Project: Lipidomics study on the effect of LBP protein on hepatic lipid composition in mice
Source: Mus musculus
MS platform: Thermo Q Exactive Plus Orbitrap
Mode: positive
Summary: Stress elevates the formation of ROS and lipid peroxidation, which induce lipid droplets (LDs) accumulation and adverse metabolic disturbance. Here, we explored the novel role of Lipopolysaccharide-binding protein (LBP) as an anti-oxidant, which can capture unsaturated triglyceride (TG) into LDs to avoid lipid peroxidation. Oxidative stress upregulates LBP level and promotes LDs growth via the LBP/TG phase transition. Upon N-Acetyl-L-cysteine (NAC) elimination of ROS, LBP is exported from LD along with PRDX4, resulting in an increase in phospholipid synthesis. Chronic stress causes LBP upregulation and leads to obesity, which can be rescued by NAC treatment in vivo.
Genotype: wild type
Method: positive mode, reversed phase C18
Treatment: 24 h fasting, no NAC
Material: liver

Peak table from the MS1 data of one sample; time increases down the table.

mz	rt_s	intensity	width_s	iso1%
201.135	458	2.6e6	7	-
201.141	458	1.7e6	6	-
1535.080	458	1.7e6	5	71
727.574	458	1.4e6	6	-
201.385	458	1.3e6	7	-
594.485	458	1.3e6	7	50
1639.074	458	9.6e5	11	92
201.391	458	8.9e5	6	-
634.540	458	6.7e5	26	-
896.767	458	6.3e5	22	-
856.582	459	8.5e6	15	51
857.513	459	3.4e6	8	54
891.647	459	1.4e6	5	-
802.592	459	9.6e5	24	-
1687.081	459	9.6e5	5	70
870.548	459	7.7e5	4	-
1670.056	459	7.5e5	6	131
862.602	459	7.2e5	6	-
848.585	459	7.1e5	5	-
668.544	459	6.9e5	10	-
213.136	459	6.7e5	5	-
213.142	459	4.8e5	5	-
894.547	461	1.1e6	7	-
1208.795	461	9.9e5	9	84
922.780	461	5.7e5	10	-
928.827	461	5.2e5	10	-
814.532	463	7.6e6	6	43
800.579	463	2.6e6	10	33
678.566	463	1.5e6	5	-
705.525	463	7.2e5	7	-
908.531	463	6.0e5	13	-
615.498	463	5.4e5	8	-
650.534	464	1.7e6	8	-
835.602	464	1.2e6	5	-
651.537	464	1.2e6	5	-
711.539	464	1.2e6	5	-
906.601	464	8.5e5	5	-
784.511	465	7.5e6	24	46
861.546	465	5.4e6	7	67
771.514	465	3.5e6	6	40
